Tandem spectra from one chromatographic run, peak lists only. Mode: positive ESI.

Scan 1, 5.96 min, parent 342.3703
112.114 (3)
137.019 (3)
183.116 (3)
184.204 (10)
186.220 (14)
202.212 (9)
249.000 (3)
264.138 (3)
342.370 (100)

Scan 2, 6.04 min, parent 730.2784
123.081 (3)
124.050 (2)
184.074 (3)
207.103 (2)
218.991 (2)
279.060 (3)
279.120 (2)
284.126 (2)
285.082 (2)
293.119 (2)
330.141 (3)
331.154 (12)
332.141 (13)
333.151 (100)
334.154 (20)
335.156 (5)
335.223 (3)
335.256 (6)
376.170 (3)
386.159 (2)
406.181 (9)
407.186 (7)
429.204 (3)
466.197 (2)

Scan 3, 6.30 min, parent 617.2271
124.990 (3)
182.994 (12)
201.008 (6)
219.018 (2)
240.970 (4)
242.986 (3)
246.959 (7)
264.969 (21)
265.004 (3)
282.978 (30)
283.019 (38)
284.022 (3)
300.989 (26)
302.986 (3)
317.177 (23)
318.187 (5)
335.191 (9)
337.275 (13)
357.014 (7)
375.027 (8)
391.216 (7)
393.968 (2)
477.990 (5)
540.007 (11)
557.207 (6)
558.019 (4)
599.226 (7)
617.233 (100)

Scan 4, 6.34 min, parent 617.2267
182.995 (5)
201.007 (6)
206.965 (3)
240.973 (6)
246.960 (8)
264.969 (21)
282.978 (34)
283.020 (12)
283.985 (4)
284.973 (4)
300.991 (35)
317.177 (42)
318.181 (8)
331.954 (3)
335.184 (12)
337.275 (5)
357.010 (4)
375.026 (5)
391.217 (8)
392.219 (3)
393.974 (4)
413.976 (4)
475.989 (5)
477.987 (7)
540.003 (9)
557.207 (7)
599.212 (5)
617.229 (100)

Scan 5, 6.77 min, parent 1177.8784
339.267 (6)
357.278 (100)
358.281 (25)
359.285 (3)
375.289 (16)
376.293 (4)
785.593 (8)
786.595 (4)

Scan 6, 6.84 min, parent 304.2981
91.054 (77)
92.057 (8)
102.946 (3)
136.929 (5)
144.959 (3)
164.958 (3)
175.149 (3)
187.041 (3)
189.044 (4)
212.237 (100)
213.144 (3)
213.241 (31)
247.100 (3)
302.297 (3)
304.298 (42)

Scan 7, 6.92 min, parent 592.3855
94.077 (4)
95.086 (5)
105.998 (4)
115.087 (4)
137.111 (4)
154.099 (10)
157.096 (14)
158.083 (6)
182.090 (18)
188.100 (5)
198.918 (4)
199.120 (39)
200.091 (5)
200.123 (4)
201.102 (7)
217.129 (100)
218.123 (6)
242.160 (13)
261.102 (9)
267.081 (4)
288.122 (12)
303.189 (6)
313.272 (5)
320.138 (23)
333.139 (4)
366.272 (5)
412.347 (4)
592.389 (59)

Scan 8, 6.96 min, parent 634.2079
95.086 (8)
175.977 (7)
181.993 (7)
190.997 (7)
205.008 (7)
218.993 (11)
252.949 (7)
262.934 (9)
270.950 (10)
298.954 (8)
311.964 (10)
314.963 (9)
332.149 (10)
334.160 (27)
335.169 (100)
336.171 (22)
337.174 (9)
337.275 (25)
339.284 (7)
354.192 (7)
355.178 (7)
371.982 (19)
372.988 (18)
374.992 (28)
376.194 (11)
393.001 (8)
617.202 (10)
619.198 (7)

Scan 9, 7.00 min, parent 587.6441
85.023 (15)
95.087 (18)
98.978 (20)
125.991 (21)
131.001 (25)
143.003 (17)
149.010 (24)
158.994 (44)
177.007 (33)
191.026 (24)
197.077 (17)
199.028 (23)
203.017 (24)
215.019 (16)
217.037 (54)
219.014 (18)
275.046 (28)
277.142 (23)
293.053 (40)
317.183 (58)
335.193 (32)
455.988 (19)
475.999 (33)
477.988 (19)
540.018 (19)
553.267 (16)
558.018 (100)
586.042 (34)

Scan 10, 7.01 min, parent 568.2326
104.111 (10)
109.095 (6)
172.991 (8)
184.071 (18)
193.083 (6)
205.987 (9)
208.135 (5)
228.941 (5)
229.058 (5)
272.087 (5)
283.100 (7)
285.021 (5)
331.153 (15)
333.153 (100)
334.155 (23)
335.169 (6)

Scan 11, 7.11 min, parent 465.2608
83.090 (5)
95.082 (5)
98.985 (41)
107.083 (5)
109.085 (5)
135.117 (12)
136.997 (5)
151.076 (11)
155.011 (100)
156.016 (8)
177.087 (5)
177.171 (7)
191.108 (12)
205.122 (8)
211.037 (6)
218.957 (5)
219.210 (5)
230.996 (6)
237.113 (9)
237.220 (8)
251.071 (6)
251.125 (5)
275.157 (6)
311.257 (40)
312.265 (9)
313.268 (5)
336.175 (5)
449.178 (5)

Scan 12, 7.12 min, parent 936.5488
173.086 (5)
195.000 (7)
216.060 (12)
299.132 (5)
311.267 (8)
312.266 (8)
313.274 (100)
314.277 (18)
315.279 (6)
393.251 (12)
436.283 (25)
454.293 (65)
456.288 (6)
505.252 (5)
513.305 (5)
622.047 (6)

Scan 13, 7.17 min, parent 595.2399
155.003 (8)
183.002 (7)
191.020 (6)
201.001 (6)
224.977 (6)
240.973 (8)
246.965 (15)
264.967 (32)
265.973 (5)
282.977 (51)
283.983 (7)
284.987 (7)
295.201 (5)
300.993 (30)
313.204 (20)
321.025 (6)
331.219 (22)
334.202 (6)
339.216 (6)
357.015 (11)
369.233 (14)
375.030 (23)
439.227 (6)
507.239 (6)
535.220 (9)
537.212 (6)
577.239 (6)
595.247 (100)

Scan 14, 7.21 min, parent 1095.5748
109.030 (2)
191.000 (6)
209.012 (4)
239.237 (28)
240.242 (4)
257.251 (3)
313.274 (11)
314.276 (2)
539.289 (100)
540.291 (25)
541.290 (7)

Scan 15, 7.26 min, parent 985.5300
111.042 (5)
127.041 (6)
132.994 (6)
151.006 (3)
169.026 (32)
170.033 (3)
173.012 (2)
190.999 (4)
209.010 (6)
221.224 (2)
239.237 (43)
240.246 (9)
257.249 (5)
261.223 (6)
262.221 (2)
275.255 (2)
313.276 (16)
314.275 (3)
355.280 (4)
539.195 (2)
539.288 (100)
540.292 (20)
541.294 (8)
595.245 (2)

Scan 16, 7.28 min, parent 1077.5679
111.118 (3)
151.143 (2)
184.067 (3)
191.005 (9)
209.007 (3)
221.226 (2)
239.237 (30)
240.242 (3)
257.251 (4)
313.273 (23)
314.275 (5)
465.253 (2)
539.203 (3)
539.289 (100)
540.247 (3)
540.296 (22)
541.293 (6)
595.237 (3)
596.270 (2)
601.259 (3)
622.021 (2)
1077.575 (2)

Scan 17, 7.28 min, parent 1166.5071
155.068 (8)
313.274 (34)
314.284 (6)
341.267 (11)
355.284 (6)
371.980 (79)
372.984 (21)
374.986 (13)
393.003 (7)
402.206 (5)
410.219 (7)
444.222 (7)
472.220 (11)
484.213 (7)
504.208 (6)
508.180 (11)
509.179 (8)
579.287 (5)
592.203 (8)
593.209 (12)
595.251 (12)
608.230 (6)
610.208 (100)
611.214 (73)
612.218 (19)
613.160 (5)
613.212 (18)
631.234 (5)

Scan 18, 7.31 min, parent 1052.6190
104.107 (13)
184.039 (4)
184.074 (34)
185.080 (2)
335.258 (3)
353.271 (9)
354.266 (3)
478.327 (7)
496.260 (3)
496.340 (100)
497.345 (20)
498.342 (6)
579.278 (6)
580.283 (4)
595.261 (2)

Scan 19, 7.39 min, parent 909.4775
176.106 (2)
339.281 (5)
416.361 (3)
564.298 (3)
579.289 (3)
595.250 (9)
596.258 (5)
601.252 (5)
631.250 (4)
631.278 (3)
632.274 (3)
681.348 (11)
682.352 (3)
748.422 (3)
907.499 (2)
909.481 (100)

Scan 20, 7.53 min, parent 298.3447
95.073 (3)
109.062 (4)
158.190 (14)
159.198 (3)
184.198 (4)
186.224 (16)
298.346 (100)

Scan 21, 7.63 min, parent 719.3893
91.041 (1)
113.061 (1)
121.098 (1)
127.040 (1)
184.076 (1)
185.045 (1)
211.132 (1)
233.193 (1)
251.122 (1)
285.104 (1)
285.172 (1)
307.153 (1)
307.223 (2)
308.223 (1)
335.220 (1)
367.195 (1)
469.205 (13)
469.276 (2)
470.211 (1)
485.184 (1)
491.194 (1)
491.261 (20)
492.269 (3)
493.250 (1)
557.348 (2)
717.390 (1)
717.454 (1)
719.400 (100)

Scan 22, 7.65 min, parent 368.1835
91.052 (5)
97.026 (5)
98.975 (8)
107.087 (7)
207.071 (5)
240.259 (4)
249.080 (21)
267.088 (52)
268.093 (7)
269.087 (6)
273.104 (5)
285.101 (100)
286.102 (12)
289.149 (10)
292.094 (5)
307.155 (10)
308.098 (5)

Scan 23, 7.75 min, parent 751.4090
91.042 (20)
162.021 (20)
165.090 (20)
173.094 (18)
189.164 (25)
281.165 (29)
283.154 (34)
289.186 (23)
291.210 (22)
293.213 (19)
308.096 (37)
310.090 (28)
326.982 (19)
373.194 (18)
451.294 (18)
491.267 (100)
492.267 (35)
501.233 (68)
749.429 (23)

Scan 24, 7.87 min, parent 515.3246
102.081 (2)
109.103 (3)
121.102 (4)
130.084 (2)
163.075 (3)
181.087 (2)
211.069 (3)
219.143 (2)
225.038 (2)
237.112 (2)
241.120 (2)
259.087 (2)
269.103 (3)
287.111 (4)
293.150 (3)
294.070 (2)
335.262 (3)
349.165 (5)
350.171 (3)
367.176 (6)
368.177 (5)
497.329 (23)
498.326 (8)
512.478 (3)
513.310 (5)
515.324 (100)

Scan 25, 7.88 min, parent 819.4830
107.082 (4)
208.941 (4)
257.184 (3)
307.229 (5)
313.275 (5)
351.218 (10)
361.997 (4)
419.038 (3)
450.040 (3)
455.157 (3)
491.260 (14)
492.275 (4)
515.322 (6)
593.253 (3)
622.026 (4)
657.444 (4)
817.474 (20)
819.487 (100)

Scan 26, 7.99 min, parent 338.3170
209.074 (4)
254.283 (8)
268.248 (7)
268.300 (100)
269.304 (14)
310.319 (3)
313.209 (3)
331.209 (3)
338.318 (37)

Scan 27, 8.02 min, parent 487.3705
121.103 (32)
177.162 (27)
187.143 (20)
195.003 (20)
207.149 (17)
220.988 (18)
228.224 (17)
247.091 (16)
285.101 (17)
365.149 (17)
401.166 (38)
402.170 (17)
419.176 (100)
435.771 (17)
437.181 (22)

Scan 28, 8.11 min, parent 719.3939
93.067 (2)
95.088 (1)
99.044 (1)
119.074 (2)
127.036 (2)
133.098 (1)
135.118 (2)
145.104 (2)
161.130 (2)
223.097 (2)
257.148 (2)
262.229 (2)
302.014 (1)
335.251 (2)
337.274 (2)
367.095 (1)
374.121 (1)
421.228 (1)
441.177 (24)
442.174 (8)
469.207 (2)
519.289 (10)
520.303 (4)
557.341 (2)
587.339 (1)
680.375 (1)
717.379 (3)
719.397 (100)

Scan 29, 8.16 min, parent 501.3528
122.065 (4)
130.961 (4)
192.959 (4)
202.939 (10)
211.075 (4)
224.982 (6)
318.947 (4)
333.150 (6)
335.166 (13)
499.371 (16)
501.358 (100)

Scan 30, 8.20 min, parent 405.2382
95.088 (5)
107.080 (4)
113.000 (100)
118.923 (5)
136.120 (6)
139.008 (5)
151.077 (10)
153.031 (4)
169.026 (65)
171.039 (4)
191.102 (10)
193.115 (3)
325.103 (4)
339.219 (4)
389.307 (4)
401.162 (10)

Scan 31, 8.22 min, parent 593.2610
111.115 (4)
121.099 (4)
132.955 (5)
156.955 (5)
180.102 (16)
184.073 (52)
243.217 (4)
279.235 (11)
296.133 (5)
299.140 (6)
301.155 (43)
302.160 (22)
308.126 (74)
309.018 (5)
309.129 (25)
326.134 (6)
352.196 (4)
466.221 (17)
467.226 (6)
475.217 (5)
593.262 (100)

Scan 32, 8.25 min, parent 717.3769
135.117 (2)
150.945 (3)
163.109 (3)
163.150 (3)
184.074 (3)
249.112 (13)
251.127 (2)
255.208 (3)
259.209 (2)
275.206 (2)
311.254 (5)
339.230 (3)
346.276 (2)
461.208 (3)
467.191 (6)
491.262 (21)
492.266 (6)
501.363 (2)
517.314 (3)
517.339 (4)
714.411 (2)
717.384 (100)

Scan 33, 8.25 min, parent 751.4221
299.105 (3)
311.256 (4)
444.235 (3)
473.203 (21)
474.206 (3)
479.129 (3)
519.305 (4)
520.293 (5)
521.240 (3)
748.428 (5)
749.410 (4)
751.423 (100)

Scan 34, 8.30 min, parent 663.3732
77.039 (3)
80.061 (3)
97.028 (5)
107.088 (3)
121.100 (4)
135.080 (4)
135.120 (5)
159.114 (5)
176.968 (4)
197.081 (5)
215.125 (3)
224.985 (11)
231.943 (4)
235.136 (8)
242.988 (4)
264.056 (3)
307.189 (3)
311.250 (3)
321.205 (3)
341.250 (3)
361.232 (3)
413.176 (16)
447.193 (11)
461.190 (4)
491.262 (23)
492.268 (7)
622.052 (4)
663.368 (100)

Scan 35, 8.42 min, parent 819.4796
131.086 (3)
135.121 (3)
205.156 (3)
227.083 (4)
249.182 (6)
337.167 (2)
349.199 (3)
359.288 (3)
425.168 (2)
496.249 (3)
519.296 (11)
541.263 (7)
542.264 (3)
816.420 (3)
816.468 (6)
817.465 (16)
819.491 (100)

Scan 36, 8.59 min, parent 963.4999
155.075 (11)
205.119 (7)
207.136 (5)
337.201 (9)
337.270 (36)
338.267 (6)
427.187 (9)
473.190 (18)
483.221 (5)
485.262 (7)
485.294 (8)
500.358 (6)
501.228 (100)
501.362 (18)
502.233 (23)
502.307 (11)
502.363 (5)
503.220 (6)
507.246 (6)
523.213 (7)
528.196 (7)
636.809 (6)
701.269 (6)
963.506 (32)

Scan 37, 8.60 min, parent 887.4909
145.103 (3)
147.085 (3)
148.998 (3)
313.270 (3)
337.277 (6)
338.219 (3)
485.267 (3)
631.210 (3)
631.253 (6)
632.256 (3)
659.349 (6)
887.495 (100)

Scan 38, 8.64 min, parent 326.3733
95.085 (3)
143.996 (3)
186.220 (58)
187.224 (6)
210.971 (3)
289.154 (3)
326.377 (100)

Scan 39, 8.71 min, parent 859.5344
133.064 (2)
184.899 (2)
189.079 (2)
311.257 (6)
313.255 (2)
337.280 (2)
501.399 (2)
549.282 (2)
859.539 (100)

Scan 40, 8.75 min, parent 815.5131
155.067 (2)
184.084 (1)
195.086 (1)
229.148 (1)
249.145 (1)
275.062 (1)
307.221 (2)
335.169 (1)
335.255 (1)
337.276 (1)
465.288 (1)
507.256 (2)
549.276 (1)
622.030 (1)
813.432 (4)
815.515 (100)

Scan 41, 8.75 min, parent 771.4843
89.058 (2)
181.077 (2)
184.072 (2)
213.165 (2)
235.136 (2)
515.612 (2)
685.936 (2)
771.487 (100)

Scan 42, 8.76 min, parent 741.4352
123.087 (2)
155.102 (2)
181.090 (2)
184.077 (2)
193.085 (2)
197.097 (2)
201.112 (2)
211.134 (2)
228.060 (2)
228.136 (2)
237.083 (2)
267.174 (2)
285.097 (2)
285.166 (3)
307.225 (2)
333.152 (2)
334.161 (2)
335.255 (4)
545.378 (3)
581.428 (4)
622.018 (2)
683.438 (3)
684.444 (2)
741.441 (100)

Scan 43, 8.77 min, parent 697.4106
109.107 (1)
163.109 (1)
209.073 (2)
213.047 (1)
283.072 (1)
448.025 (1)
611.306 (2)
639.419 (4)
640.414 (2)
669.323 (1)
697.413 (100)

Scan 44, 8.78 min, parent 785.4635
148.994 (3)
149.060 (3)
184.074 (18)
227.180 (4)
239.003 (6)
272.122 (3)
291.161 (3)
335.261 (3)
347.224 (3)
357.246 (3)
367.138 (4)
473.193 (3)
501.230 (9)
503.234 (3)
625.454 (4)
663.389 (3)
785.468 (100)

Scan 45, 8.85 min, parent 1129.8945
149.132 (3)
163.148 (3)
169.123 (2)
177.164 (3)
191.180 (2)
195.138 (4)
209.154 (3)
223.169 (3)
245.226 (3)
249.185 (3)
263.200 (3)
323.273 (5)
341.283 (14)
342.287 (4)
359.294 (100)
360.298 (25)
361.301 (3)

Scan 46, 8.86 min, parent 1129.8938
149.132 (3)
163.148 (3)
169.122 (2)
177.164 (3)
191.179 (2)
195.138 (4)
209.153 (3)
223.169 (3)
237.185 (2)
245.226 (3)
249.185 (3)
263.201 (3)
323.273 (6)
341.284 (15)
342.287 (4)
359.294 (100)
360.298 (26)
361.301 (3)

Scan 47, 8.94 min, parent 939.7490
339.220 (18)
340.224 (4)
357.231 (46)
358.235 (8)
375.241 (7)
639.487 (100)
640.490 (36)
641.494 (7)

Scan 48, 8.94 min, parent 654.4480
189.007 (9)
199.028 (7)
203.023 (8)
213.042 (5)
238.065 (5)
252.081 (5)
256.076 (8)
265.089 (5)
266.095 (7)
269.085 (8)
270.089 (10)
271.084 (10)
283.097 (8)
299.115 (10)
334.170 (13)
335.166 (10)
336.175 (100)
337.181 (71)
338.183 (11)
339.182 (19)
353.196 (6)
354.188 (18)
355.192 (60)
356.198 (13)
357.196 (9)
368.163 (13)
373.199 (5)
541.318 (5)

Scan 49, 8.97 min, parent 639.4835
321.208 (20)
322.209 (3)
323.255 (2)
339.221 (100)
340.224 (11)
341.219 (2)
357.232 (84)
358.236 (16)
362.239 (3)
375.244 (12)
376.243 (2)
380.252 (3)
639.489 (9)

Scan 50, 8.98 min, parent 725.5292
112.999 (12)
169.026 (93)
170.031 (4)
187.035 (8)
239.236 (3)
257.246 (2)
313.274 (100)
314.277 (25)
407.258 (17)
408.263 (4)
429.299 (3)
723.426 (4)

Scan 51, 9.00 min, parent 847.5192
112.998 (3)
121.098 (2)
149.126 (3)
169.025 (12)
170.026 (2)
221.117 (2)
313.274 (20)
319.223 (2)
335.270 (3)
351.214 (3)
407.260 (4)
519.290 (11)
520.303 (4)
523.399 (3)
545.270 (4)
546.281 (4)
569.286 (11)
570.292 (3)
808.002 (2)
845.443 (3)
845.492 (10)
847.518 (100)

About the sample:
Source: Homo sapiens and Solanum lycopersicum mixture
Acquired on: maXis
Run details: material: mixture of human serum (NIST SRM 1950), human fecal extracts and tomato seedling extract; serum percent: 0; extract: 70/30 methanol/water, SPE Oasis HLB
Title: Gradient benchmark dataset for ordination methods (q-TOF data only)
